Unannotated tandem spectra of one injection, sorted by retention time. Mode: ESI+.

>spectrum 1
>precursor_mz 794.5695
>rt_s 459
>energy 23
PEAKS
735.4919; 2
653.5485; 12
185.0771; 2
184.0732; 100

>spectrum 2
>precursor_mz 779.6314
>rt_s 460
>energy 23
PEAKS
779.6309; 28
184.0731; 100

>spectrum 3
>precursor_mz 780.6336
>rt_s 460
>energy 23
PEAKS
780.6354; 28
639.5328; 3
185.0769; 11
184.0731; 100

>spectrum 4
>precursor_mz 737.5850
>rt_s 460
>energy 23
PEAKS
597.5698; 3
596.5654; 100
378.2769; 2
361.2737; 6
184.0732; 6

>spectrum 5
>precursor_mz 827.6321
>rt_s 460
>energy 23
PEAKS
827.6304; 27
768.5544; 3
644.5550; 3
184.0732; 100

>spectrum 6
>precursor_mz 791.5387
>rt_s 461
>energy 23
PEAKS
791.5405; 2
606.5527; 3
184.0732; 100

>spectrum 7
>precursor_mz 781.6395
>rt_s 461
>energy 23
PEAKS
781.6376; 32
723.4929; 6
641.5497; 3
599.5004; 3
596.5652; 3
186.0776; 9
185.0768; 23
184.0732; 100

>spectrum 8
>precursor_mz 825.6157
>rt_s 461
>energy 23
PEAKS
825.6171; 84
767.5459; 3
766.5443; 46
642.5471; 36
620.5645; 3
185.0768; 8
184.0731; 100
162.9557; 3
146.9817; 5

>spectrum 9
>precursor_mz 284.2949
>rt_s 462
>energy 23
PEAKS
284.2946; 100

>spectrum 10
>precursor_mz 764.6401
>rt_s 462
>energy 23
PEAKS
764.6395; 100
623.5384; 5
500.3935; 5
387.2890; 2
184.0731; 78

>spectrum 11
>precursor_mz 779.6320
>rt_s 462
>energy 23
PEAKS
723.4925; 24
642.5527; 2
641.5499; 22
599.5002; 14
577.5186; 3
186.0776; 15
185.0769; 20
184.0732; 100
146.9817; 6
86.0964; 3

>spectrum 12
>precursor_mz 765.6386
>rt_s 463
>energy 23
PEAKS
184.0731; 100

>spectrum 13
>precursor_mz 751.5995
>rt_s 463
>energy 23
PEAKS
751.5986; 24
186.0777; 5
185.0769; 8
184.0732; 100

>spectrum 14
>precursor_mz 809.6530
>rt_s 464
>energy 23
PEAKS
750.5121; 27
749.5092; 2
626.5194; 18
625.5168; 2
604.5377; 3
184.0731; 100
146.9818; 6
86.0964; 3

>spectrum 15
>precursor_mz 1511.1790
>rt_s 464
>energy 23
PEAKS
809.5895; 4
780.6345; 6
779.6310; 81
779.5438; 4
778.5319; 5
776.5178; 4
774.6004; 13
755.5398; 4
754.5372; 6
184.0732; 100

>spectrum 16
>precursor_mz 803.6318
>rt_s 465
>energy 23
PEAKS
803.6307; 27
184.0732; 100

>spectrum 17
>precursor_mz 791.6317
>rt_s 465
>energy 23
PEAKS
791.6317; 25
606.5533; 4
184.0731; 100

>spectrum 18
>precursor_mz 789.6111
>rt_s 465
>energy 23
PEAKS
789.6119; 31
730.5345; 3
605.5495; 5
186.0776; 12
185.0769; 18
184.0732; 100

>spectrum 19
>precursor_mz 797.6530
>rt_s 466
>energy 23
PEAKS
739.5189; 2
738.5123; 56
737.5084; 5
614.5199; 27
613.5168; 4
592.5379; 6
184.0733; 100
146.9817; 10
86.0964; 6

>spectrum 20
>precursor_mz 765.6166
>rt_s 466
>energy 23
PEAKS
765.6221; 28
184.0732; 100

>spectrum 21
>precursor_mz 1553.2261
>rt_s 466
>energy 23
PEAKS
802.6167; 5
801.6151; 7
797.5838; 3
796.5819; 8
780.6352; 24
779.6318; 31
775.6035; 28
774.6006; 27
185.0773; 6
184.0733; 100

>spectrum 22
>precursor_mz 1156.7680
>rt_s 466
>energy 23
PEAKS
1156.7682; 100
994.7191; 1
184.0733; 1

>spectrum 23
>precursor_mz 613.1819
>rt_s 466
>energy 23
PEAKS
613.1824; 21
418.0362; 13
358.0679; 100
357.0677; 100
356.0703; 92
355.0698; 38
301.0591; 12
300.0616; 13
240.0951; 12
239.0950; 16

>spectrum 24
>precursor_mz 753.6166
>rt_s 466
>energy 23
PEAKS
753.6160; 26
184.0732; 100

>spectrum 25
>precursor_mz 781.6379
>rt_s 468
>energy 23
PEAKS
724.4944; 18
642.5533; 29
641.5496; 2
600.5047; 10
187.0814; 4
186.0777; 18
185.0769; 23
184.0733; 100
146.9818; 5
86.0964; 4

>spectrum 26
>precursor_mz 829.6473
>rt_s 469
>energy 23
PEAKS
829.6475; 24
184.0732; 100

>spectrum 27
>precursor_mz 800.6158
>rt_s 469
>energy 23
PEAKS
800.6149; 28
742.5403; 4
618.5471; 2
184.0731; 100

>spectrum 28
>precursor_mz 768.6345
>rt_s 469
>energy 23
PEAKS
768.6439; 31
709.5172; 7
627.5309; 4
185.0769; 10
184.0731; 100

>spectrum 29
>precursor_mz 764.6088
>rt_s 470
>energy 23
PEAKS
623.5886; 6
500.3944; 5
387.2894; 25
378.2770; 7
264.2686; 5
186.0778; 3
185.0770; 7
184.0732; 100
102.1276; 3

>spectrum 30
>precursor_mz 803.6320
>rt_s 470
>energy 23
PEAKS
665.5493; 6
186.0777; 3
185.0769; 13
184.0732; 100

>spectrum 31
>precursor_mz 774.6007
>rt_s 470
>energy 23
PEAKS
774.6006; 23
184.0731; 100

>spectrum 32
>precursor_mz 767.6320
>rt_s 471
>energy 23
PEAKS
767.6319; 39
185.0770; 2
184.0732; 100

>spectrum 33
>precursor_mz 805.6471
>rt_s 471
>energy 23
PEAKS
805.6447; 28
185.0769; 4
184.0731; 100

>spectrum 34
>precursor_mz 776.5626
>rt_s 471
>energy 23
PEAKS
392.2924; 4
385.2738; 16
186.0778; 8
185.0769; 20
184.0732; 100

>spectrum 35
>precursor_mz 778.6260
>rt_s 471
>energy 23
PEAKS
778.6240; 9
184.0732; 100

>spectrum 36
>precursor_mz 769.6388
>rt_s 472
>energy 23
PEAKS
769.6500; 28
710.5184; 10
629.5499; 13
628.5358; 2
186.0777; 8
185.0769; 20
184.0732; 100

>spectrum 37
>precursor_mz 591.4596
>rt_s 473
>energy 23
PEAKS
591.5239; 3
591.4587; 100

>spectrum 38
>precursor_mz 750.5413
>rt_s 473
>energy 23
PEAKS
750.5338; 83
708.4998; 4
707.4982; 74
609.5187; 7
587.5387; 8
186.0776; 9
185.0769; 22
184.0732; 100
164.0083; 28
120.9661; 4

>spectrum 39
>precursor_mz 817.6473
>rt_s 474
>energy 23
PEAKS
817.6509; 23
758.5132; 3
632.5673; 2
184.0732; 100

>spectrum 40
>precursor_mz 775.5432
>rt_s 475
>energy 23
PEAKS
732.5011; 2
185.0770; 11
184.0732; 100

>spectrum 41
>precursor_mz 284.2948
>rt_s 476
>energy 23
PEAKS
284.2946; 100

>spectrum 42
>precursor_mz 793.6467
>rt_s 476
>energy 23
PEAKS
793.6461; 24
750.5120; 8
652.5349; 10
184.0731; 100
164.0083; 4

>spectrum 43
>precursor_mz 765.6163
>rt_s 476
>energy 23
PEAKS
765.6156; 24
186.0776; 2
185.0769; 4
184.0732; 100

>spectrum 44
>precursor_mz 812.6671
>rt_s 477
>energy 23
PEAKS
185.0770; 3
184.0731; 100

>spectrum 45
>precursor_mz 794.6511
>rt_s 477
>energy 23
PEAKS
794.6592; 18
735.5330; 2
653.5442; 4
185.0769; 10
184.0731; 100

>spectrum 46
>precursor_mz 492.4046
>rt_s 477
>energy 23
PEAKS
471.7425; 83
421.3076; 84
332.0576; 82
321.9297; 100
261.9591; 76
219.0419; 81
125.0147; 94

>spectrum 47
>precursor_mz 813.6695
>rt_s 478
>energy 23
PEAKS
185.0768; 14
184.0731; 100

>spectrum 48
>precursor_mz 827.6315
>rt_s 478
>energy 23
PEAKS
827.6323; 100
768.5605; 46
644.5627; 31
622.5807; 5
185.0771; 10
184.0733; 94
146.9816; 8

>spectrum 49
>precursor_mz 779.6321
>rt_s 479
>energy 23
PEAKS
779.6320; 25
184.0732; 100

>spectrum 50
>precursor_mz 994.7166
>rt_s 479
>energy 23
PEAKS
994.7158; 100

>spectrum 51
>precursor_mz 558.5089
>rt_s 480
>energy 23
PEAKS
397.3309; 100
369.3014; 61
307.1512; 13
170.1459; 13
127.0028; 13
126.8937; 13
74.9843; 14
66.0320; 11

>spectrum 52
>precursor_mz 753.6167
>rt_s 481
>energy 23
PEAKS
753.6154; 27
629.5387; 3
573.5789; 3
393.2960; 3
392.2924; 3
362.2771; 8
361.2743; 8
265.2714; 3
264.2685; 5
184.0732; 100

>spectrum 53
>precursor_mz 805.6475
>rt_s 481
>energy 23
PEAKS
805.6477; 23
184.0732; 100

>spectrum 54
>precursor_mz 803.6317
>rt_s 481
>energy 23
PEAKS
803.6299; 30
744.5506; 4
186.0777; 2
185.0768; 5
184.0732; 100

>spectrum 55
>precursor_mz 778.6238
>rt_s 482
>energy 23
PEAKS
778.6309; 12
598.5916; 3
392.2924; 6
387.2892; 28
361.2733; 2
264.2683; 5
185.0767; 3
184.0731; 100

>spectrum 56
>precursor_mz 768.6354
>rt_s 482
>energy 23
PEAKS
768.6337; 26
725.5095; 4
709.5156; 9
627.5317; 3
185.0770; 13
184.0733; 100
164.0085; 4

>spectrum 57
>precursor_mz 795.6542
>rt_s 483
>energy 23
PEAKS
737.5037; 10
655.5651; 19
616.6018; 2
613.5151; 5
264.2688; 3
186.0776; 2
185.0768; 4
184.0732; 100
86.0964; 2

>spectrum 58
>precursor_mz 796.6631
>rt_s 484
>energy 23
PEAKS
778.6561; 2
737.5027; 9
655.5651; 14
616.6017; 4
613.5153; 6
264.2687; 3
186.0778; 2
185.0768; 4
184.0732; 100
146.9818; 2

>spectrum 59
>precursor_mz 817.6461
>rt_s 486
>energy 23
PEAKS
760.5322; 5
634.5845; 3
185.0769; 3
184.0733; 100

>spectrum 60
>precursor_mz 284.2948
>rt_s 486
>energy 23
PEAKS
284.2946; 100

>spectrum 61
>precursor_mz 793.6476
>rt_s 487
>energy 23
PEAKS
793.6473; 25
184.0731; 100

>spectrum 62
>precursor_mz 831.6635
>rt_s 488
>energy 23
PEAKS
831.6635; 23
355.0704; 3
184.0732; 100

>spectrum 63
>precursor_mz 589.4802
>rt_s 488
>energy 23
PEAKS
589.4794; 100
81.9379; 1

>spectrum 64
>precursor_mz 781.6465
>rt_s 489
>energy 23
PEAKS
781.6472; 25
186.0775; 2
185.0769; 7
184.0732; 100

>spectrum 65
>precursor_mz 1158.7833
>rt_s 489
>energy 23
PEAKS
1158.7836; 100
996.7303; 1

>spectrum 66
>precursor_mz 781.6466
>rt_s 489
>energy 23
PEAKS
739.5247; 9
723.4973; 8
641.5450; 7
619.5651; 3
599.4980; 6
186.0774; 3
185.0769; 13
184.0732; 100
164.0083; 12
146.9819; 3

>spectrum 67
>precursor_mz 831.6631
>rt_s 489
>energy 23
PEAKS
647.5967; 2
355.0700; 8
299.0617; 3
185.0770; 9
184.0733; 100

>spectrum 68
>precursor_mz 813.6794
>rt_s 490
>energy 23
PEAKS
185.0769; 3
184.0732; 100

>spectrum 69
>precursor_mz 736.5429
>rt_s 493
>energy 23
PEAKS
736.5457; 8
664.4592; 2
663.4533; 100
607.3906; 69
551.3275; 17
476.4082; 2
203.9460; 2
186.0783; 4
185.0770; 12
184.0734; 63

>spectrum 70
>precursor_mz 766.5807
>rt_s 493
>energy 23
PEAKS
666.4626; 3
605.6055; 4
587.5950; 7
582.5483; 3
265.2719; 9
264.2686; 14
185.0770; 3
184.0732; 100
103.1310; 5
102.1277; 13

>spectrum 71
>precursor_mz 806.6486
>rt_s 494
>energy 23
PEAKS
749.5011; 3
185.0768; 11
184.0732; 100

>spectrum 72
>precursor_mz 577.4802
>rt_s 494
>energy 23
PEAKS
577.4778; 100
355.0690; 1

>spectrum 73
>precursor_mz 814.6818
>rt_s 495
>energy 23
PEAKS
185.0770; 3
184.0731; 100

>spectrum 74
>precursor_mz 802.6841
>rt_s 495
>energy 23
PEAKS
759.5297; 2
185.0770; 3
184.0731; 100

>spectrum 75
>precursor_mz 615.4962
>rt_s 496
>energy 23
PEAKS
615.4952; 100
454.3943; 1
426.3645; 1
425.3623; 1
398.3357; 1

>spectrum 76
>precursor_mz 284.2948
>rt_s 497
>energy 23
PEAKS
284.2945; 100

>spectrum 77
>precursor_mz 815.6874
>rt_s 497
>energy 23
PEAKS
186.0778; 3
185.0771; 15
184.0733; 100

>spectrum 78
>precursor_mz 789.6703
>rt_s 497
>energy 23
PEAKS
185.0769; 13
184.0732; 100

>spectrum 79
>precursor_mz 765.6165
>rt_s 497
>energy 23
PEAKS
765.6169; 25
664.4554; 6
608.3939; 3
184.0732; 100
103.1310; 3
102.1276; 24

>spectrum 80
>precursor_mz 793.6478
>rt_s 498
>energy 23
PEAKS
631.6210; 9
615.6262; 7
613.6106; 20
612.6063; 4
601.6111; 3
282.2789; 2
278.2840; 2
265.2719; 21
264.2684; 41
184.0731; 100

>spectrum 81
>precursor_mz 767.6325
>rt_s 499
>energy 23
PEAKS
709.5197; 7
627.5703; 4
405.3360; 4
392.3246; 3
392.2925; 5
391.3207; 100
378.2769; 25
377.3049; 19
185.0769; 7
184.0733; 56

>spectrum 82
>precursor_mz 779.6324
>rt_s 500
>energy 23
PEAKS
779.6373; 22
736.5333; 3
184.0732; 100

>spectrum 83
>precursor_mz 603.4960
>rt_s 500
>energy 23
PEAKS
603.4951; 100

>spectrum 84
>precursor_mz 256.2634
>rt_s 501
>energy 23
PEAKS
256.2633; 100

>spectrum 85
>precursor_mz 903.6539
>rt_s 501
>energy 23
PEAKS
903.6428; 3
836.6760; 7
835.6660; 100
777.6024; 4
776.5925; 50
652.5991; 6

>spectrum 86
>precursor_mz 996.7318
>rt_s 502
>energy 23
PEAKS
996.7314; 100

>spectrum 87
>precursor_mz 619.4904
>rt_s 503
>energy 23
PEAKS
619.4897; 100

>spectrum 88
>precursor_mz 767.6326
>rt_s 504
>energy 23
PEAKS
767.6356; 26
724.5359; 3
582.5514; 5
391.3209; 3
185.0768; 5
184.0732; 100
164.0084; 2

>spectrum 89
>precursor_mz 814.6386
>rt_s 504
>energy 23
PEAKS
185.0770; 10
184.0732; 100

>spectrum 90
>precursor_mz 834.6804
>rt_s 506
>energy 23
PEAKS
834.6791; 100
791.5533; 1
776.5926; 13
747.4911; 3
693.5791; 1
652.5995; 4
355.0695; 1
185.0770; 1
184.0733; 13
164.0084; 1

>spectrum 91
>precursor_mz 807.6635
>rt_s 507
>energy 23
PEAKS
807.6638; 26
184.0732; 100

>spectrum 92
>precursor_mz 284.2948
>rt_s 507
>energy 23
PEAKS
284.2946; 100

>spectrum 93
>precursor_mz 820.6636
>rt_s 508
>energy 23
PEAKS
820.6635; 100
761.5496; 1
733.4746; 1
184.0733; 5

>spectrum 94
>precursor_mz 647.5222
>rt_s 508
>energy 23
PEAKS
647.5215; 100
265.2718; 1

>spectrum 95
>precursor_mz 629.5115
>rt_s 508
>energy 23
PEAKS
629.5108; 100

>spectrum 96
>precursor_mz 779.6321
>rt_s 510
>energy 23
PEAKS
779.6309; 25
655.6199; 2
184.0732; 100

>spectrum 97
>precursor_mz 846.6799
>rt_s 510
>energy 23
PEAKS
846.6787; 100
787.5606; 1
661.6107; 3
184.0732; 4

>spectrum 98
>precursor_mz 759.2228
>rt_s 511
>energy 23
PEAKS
504.1075; 41
430.0890; 37
429.0884; 35
416.0368; 26
415.0360; 28
355.0696; 29
300.0619; 42
299.0616; 78
281.0510; 30
184.0732; 100

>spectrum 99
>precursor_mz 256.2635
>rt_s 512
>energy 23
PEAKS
256.2632; 100

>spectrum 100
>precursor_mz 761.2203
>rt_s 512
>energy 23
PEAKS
506.1058; 3
432.0864; 2
431.0867; 2
430.0901; 2
301.0588; 3
300.0621; 3
299.0617; 5
185.0768; 5
184.0732; 100

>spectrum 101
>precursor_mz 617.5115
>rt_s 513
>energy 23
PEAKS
617.5107; 100

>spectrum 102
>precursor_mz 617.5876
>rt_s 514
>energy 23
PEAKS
582.5491; 100

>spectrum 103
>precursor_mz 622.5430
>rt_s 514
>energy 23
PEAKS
622.5424; 100

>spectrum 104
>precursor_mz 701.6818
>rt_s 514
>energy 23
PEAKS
693.9102; 37
617.5118; 79
288.1332; 33
198.7945; 34
102.1278; 100

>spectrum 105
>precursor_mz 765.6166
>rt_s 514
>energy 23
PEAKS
765.6165; 28
184.0732; 100
102.1276; 7

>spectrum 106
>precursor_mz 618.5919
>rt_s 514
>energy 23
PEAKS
618.5731; 4
618.5145; 100

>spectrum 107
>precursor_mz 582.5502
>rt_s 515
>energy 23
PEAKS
582.5501; 100
253.2524; 2
251.2373; 2
123.1168; 1
109.1012; 1
97.1009; 1
95.0854; 1
83.0855; 1
81.0699; 1
71.0854; 1

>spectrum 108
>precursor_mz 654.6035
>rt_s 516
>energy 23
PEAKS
652.9092; 91
624.4056; 96
604.6961; 89
418.4818; 100
297.2800; 77
137.9118; 89
134.0304; 74
98.1156; 83
90.1008; 80
88.9993; 85

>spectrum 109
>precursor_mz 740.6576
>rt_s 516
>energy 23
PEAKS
490.5037; 16
467.3730; 20
279.7597; 16
184.0737; 56
102.1277; 100
86.9316; 14

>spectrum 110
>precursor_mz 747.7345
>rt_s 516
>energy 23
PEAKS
701.4635; 2
617.5121; 3
185.0768; 9
184.0733; 100

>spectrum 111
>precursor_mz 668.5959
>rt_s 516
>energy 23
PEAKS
668.5945; 100

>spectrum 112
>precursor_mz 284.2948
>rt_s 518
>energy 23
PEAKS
284.2946; 100

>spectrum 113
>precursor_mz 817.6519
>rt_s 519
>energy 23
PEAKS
817.6492; 15
186.0778; 3
185.0770; 14
184.0732; 100

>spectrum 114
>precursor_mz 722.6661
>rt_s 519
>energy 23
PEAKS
674.5591; 18
663.4537; 23
607.3935; 21
401.0262; 18
303.0326; 16
214.9267; 18
184.0739; 57
181.0173; 16
102.1275; 100
102.1240; 22

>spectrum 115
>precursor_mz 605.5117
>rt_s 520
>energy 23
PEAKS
605.5094; 100

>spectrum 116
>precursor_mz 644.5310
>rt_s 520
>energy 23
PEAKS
644.5312; 100
472.8275; 1
463.6589; 1
388.1477; 1
371.2974; 1
181.1242; 1
113.8450; 1

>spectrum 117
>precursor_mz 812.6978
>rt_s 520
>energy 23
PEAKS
674.6161; 2
185.0771; 3
184.0732; 100

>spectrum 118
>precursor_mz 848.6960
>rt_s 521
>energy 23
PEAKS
848.6963; 100
805.5703; 2
790.6100; 4
789.5724; 1
761.5086; 1
707.5986; 2
185.0768; 2
184.0733; 28
164.0085; 2
102.1279; 2

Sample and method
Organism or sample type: Homo sapiens
MS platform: Thermo Orbitrap Exploris 240
Preparation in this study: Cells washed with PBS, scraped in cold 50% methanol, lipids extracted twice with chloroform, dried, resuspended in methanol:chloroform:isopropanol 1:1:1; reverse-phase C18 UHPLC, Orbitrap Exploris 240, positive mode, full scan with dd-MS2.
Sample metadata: material: cultured fibroblast cells; strain: HFF-hTERT fibroblasts; time: 24 hours post infection; treatment: mock infection; infection status: Uninfected
Data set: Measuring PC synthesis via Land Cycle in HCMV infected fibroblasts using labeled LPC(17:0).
